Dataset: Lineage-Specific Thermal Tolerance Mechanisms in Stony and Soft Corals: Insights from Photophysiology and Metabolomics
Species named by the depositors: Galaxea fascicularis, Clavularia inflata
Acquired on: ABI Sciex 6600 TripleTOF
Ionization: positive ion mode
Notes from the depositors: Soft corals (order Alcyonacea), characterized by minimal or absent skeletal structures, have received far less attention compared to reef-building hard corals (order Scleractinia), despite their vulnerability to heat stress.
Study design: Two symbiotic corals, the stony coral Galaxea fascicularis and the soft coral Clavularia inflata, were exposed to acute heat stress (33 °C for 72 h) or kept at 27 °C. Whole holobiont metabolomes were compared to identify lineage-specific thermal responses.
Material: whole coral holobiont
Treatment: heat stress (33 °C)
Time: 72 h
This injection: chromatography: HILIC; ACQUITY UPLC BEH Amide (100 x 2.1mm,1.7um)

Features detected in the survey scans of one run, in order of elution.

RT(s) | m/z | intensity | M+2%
261 | 170.129 | 1.0e6 | -
261 | 168.069 | 5.0e6 | -
262 | 74.097 | 4.5e6 | -
262 | 796.621 | 8.8e5 | -
263 | 120.081 | 1.4e6 | -
263 | 95.049 | 1.0e6 | -
263 | 72.044 | 9.0e5 | -
263 | 159.115 | 6.3e6 | -
263 | 240.108 | 5.3e6 | 21
263 | 256.086 | 4.4e6 | -
263 | 196.073 | 4.3e6 | -
263 | 112.112 | 2.5e6 | -
263 | 102.055 | 2.3e6 | -
263 | 140.107 | 2.2e6 | -
263 | 216.171 | 1.6e6 | -
263 | 258.118 | 1.3e6 | -
263 | 281.135 | 1.1e6 | -
263 | 177.077 | 1.0e6 | -
263 | 247.004 | 9.4e5 | -
263 | 398.097 | 9.1e5 | -
263 | 74.071 | 8.0e5 | -
264 | 94.065 | 4.7e6 | -
264 | 166.086 | 1.4e6 | -
264 | 155.982 | 1.0e6 | -
264 | 297.112 | 9.4e5 | -
264 | 161.046 | 8.1e5 | -
265 | 112.087 | 6.7e6 | -
265 | 70.065 | 3.8e6 | -
266 | 137.063 | 2.3e6 | -
266 | 139.018 | 1.3e6 | -
266 | 79.021 | 1.2e6 | -
266 | 159.016 | 9.3e5 | -
267 | 315.195 | 8.2e6 | -
267 | 118.086 | 7.6e6 | -
267 | 126.077 | 5.1e6 | -
267 | 562.374 | 4.4e6 | -
267 | 299.200 | 4.2e6 | -
267 | 251.179 | 2.4e6 | -
267 | 433.269 | 2.0e6 | -
267 | 279.174 | 1.9e6 | -
267 | 271.169 | 1.5e6 | -
267 | 241.121 | 1.0e6 | -
267 | 269.190 | 1.0e6 | -
267 | 162.112 | 5.0e6 | -
267 | 99.055 | 4.6e6 | -
267 | 162.076 | 2.1e6 | -
268 | 195.124 | 1.8e6 | -
268 | 104.053 | 1.2e6 | -
268 | 478.174 | 1.1e6 | -
269 | 206.077 | 2.4e6 | -
269 | 115.087 | 2.1e6 | -
269 | 141.066 | 9.6e6 | -
269 | 86.097 | 1.7e6 | -
269 | 230.150 | 1.1e6 | -
269 | 82.998 | 1.1e6 | -
270 | 126.022 | 5.2e6 | -
270 | 273.192 | 4.8e6 | -
270 | 154.084 | 1.1e6 | -
271 | 275.196 | 9.9e6 | -
271 | 145.099 | 6.9e6 | -
271 | 301.212 | 2.8e6 | -
271 | 202.155 | 2.4e6 | -
271 | 244.103 | 2.3e6 | -
271 | 368.104 | 1.3e6 | -
271 | 249.181 | 1.2e6 | -
271 | 364.016 | 1.0e6 | -
271 | 226.092 | 1.3e7 | 14
271 | 242.070 | 1.2e7 | -
271 | 182.058 | 1.1e7 | -
271 | 267.119 | 3.4e6 | -
271 | 384.082 | 2.5e6 | -
271 | 325.152 | 1.7e6 | -
271 | 274.224 | 1.0e6 | -
271 | 272.208 | 9.9e5 | -
271 | 358.998 | 9.7e5 | -
271 | 401.009 | 9.5e5 | -
271 | 400.059 | 8.8e5 | -
271 | 386.114 | 8.6e5 | -
271 | 260.080 | 8.2e5 | -
271 | 184.056 | 8.0e5 | -
272 | 140.068 | 5.5e6 | -
272 | 200.077 | 4.2e6 | -
272 | 216.054 | 3.6e6 | -
272 | 235.165 | 2.5e6 | -
272 | 257.147 | 1.5e6 | -
272 | 358.066 | 1.3e6 | -
272 | 156.042 | 1.3e6 | -
272 | 241.103 | 1.0e6 | -
272 | 218.087 | 8.8e5 | -
272 | 224.042 | 8.7e5 | -
272 | 197.140 | 8.4e5 | -
273 | 77.042 | 3.8e6 | -
273 | 281.030 | 2.9e6 | -
273 | 440.003 | 2.5e6 | -
273 | 262.038 | 2.4e6 | -
273 | 199.039 | 1.6e6 | -
273 | 267.049 | 1.5e6 | -
273 | 203.150 | 8.1e5 | -
273 | 166.051 | 1.1e7 | 13
273 | 183.061 | 1.1e7 | -
273 | 143.036 | 5.5e6 | -
273 | 266.036 | 5.2e6 | -
273 | 84.081 | 4.9e6 | -
273 | 323.040 | 4.7e6 | -
273 | 300.024 | 3.8e6 | -
273 | 97.991 | 3.1e6 | -
273 | 382.999 | 2.3e6 | -
273 | 286.043 | 2.1e6 | -
273 | 340.988 | 1.9e6 | -
273 | 309.059 | 1.9e6 | -
273 | 185.059 | 1.6e6 | -
273 | 266.053 | 1.5e6 | -
273 | 255.980 | 1.4e6 | -
273 | 182.066 | 1.3e6 | -
273 | 82.998 | 1.2e6 | -
273 | 216.032 | 9.3e5 | -
273 | 348.039 | 8.9e5 | -
273 | 325.023 | 8.7e5 | -
274 | 130.086 | 1.2e7 | -
274 | 284.046 | 8.2e6 | -
274 | 146.081 | 5.2e6 | -
274 | 242.036 | 3.9e6 | 31
274 | 223.041 | 3.2e6 | -
274 | 258.014 | 2.3e6 | -
274 | 123.040 | 2.0e6 | -
274 | 274.975 | 1.7e6 | -
274 | 268.033 | 1.6e6 | -
274 | 325.037 | 8.3e5 | -
275 | 297.991 | 7.1e6 | -
275 | 240.003 | 6.0e6 | -
275 | 104.101 | 3.3e6 | -
275 | 143.995 | 2.2e6 | -
275 | 424.025 | 2.1e6 | -
275 | 200.026 | 1.9e6 | -
275 | 176.092 | 1.5e6 | -
275 | 382.015 | 1.5e6 | -
275 | 239.019 | 1.3e6 | -
275 | 101.008 | 1.2e6 | -
275 | 185.021 | 1.0e6 | -
275 | 216.987 | 8.4e5 | -
275 | 397.993 | 8.1e5 | -
275 | 307.062 | 6.8e6 | -
275 | 265.052 | 4.9e6 | -
275 | 322.990 | 3.2e6 | -
275 | 258.998 | 2.1e6 | -
275 | 184.045 | 1.4e6 | -
275 | 283.000 | 1.4e6 | -
275 | 224.025 | 1.3e6 | -
275 | 307.012 | 1.1e6 | -
275 | 414.954 | 1.1e6 | -
275 | 242.000 | 9.9e5 | -
275 | 356.966 | 9.1e5 | -
275 | 340.004 | 9.1e5 | -
275 | 292.048 | 8.4e5 | -
276 | 126.022 | 6.5e6 | -
276 | 256.965 | 3.8e6 | -
276 | 166.055 | 2.7e6 | -
276 | 285.048 | 2.5e6 | -
276 | 240.987 | 2.4e6 | -
276 | 247.201 | 2.2e6 | -
276 | 116.986 | 1.9e6 | -
276 | 267.037 | 1.3e6 | -
276 | 198.977 | 8.9e5 | -
276 | 465.001 | 8.8e5 | -
276 | 142.038 | 8.1e5 | -
277 | 105.104 | 4.5e6 | -
277 | 160.045 | 4.4e6 | -
277 | 197.992 | 3.3e6 | -
277 | 398.976 | 2.7e6 | -
277 | 298.978 | 1.7e6 | -
277 | 339.017 | 1.2e6 | -
277 | 324.042 | 1.1e6 | -
277 | 99.055 | 3.6e6 | -
277 | 338.968 | 1.7e6 | -
277 | 425.026 | 9.5e5 | -
278 | 241.005 | 8.9e5 | -
278 | 216.003 | 8.5e5 | -
278 | 214.954 | 8.0e5 | -
279 | 277.023 | 1.6e6 | -
279 | 152.071 | 8.8e5 | -
279 | 179.005 | 1.2e7 | -
279 | 104.103 | 5.4e6 | -
279 | 258.065 | 2.5e6 | -
279 | 261.045 | 1.8e6 | 19
279 | 263.196 | 1.6e6 | -
279 | 225.039 | 1.0e6 | -
280 | 160.100 | 5.2e6 | -
280 | 182.079 | 5.1e6 | -
280 | 142.086 | 3.4e6 | -
280 | 242.087 | 2.9e6 | -
280 | 198.053 | 1.7e6 | -
280 | 283.114 | 1.0e6 | -
280 | 299.091 | 8.1e5 | -
281 | 104.112 | 6.6e6 | -
281 | 83.060 | 4.3e6 | -
281 | 98.096 | 1.6e6 | -
282 | 82.998 | 8.3e5 | -
284 | 228.134 | 1.3e6 | -
285 | 122.071 | 4.5e6 | -
285 | 128.071 | 1.3e6 | -
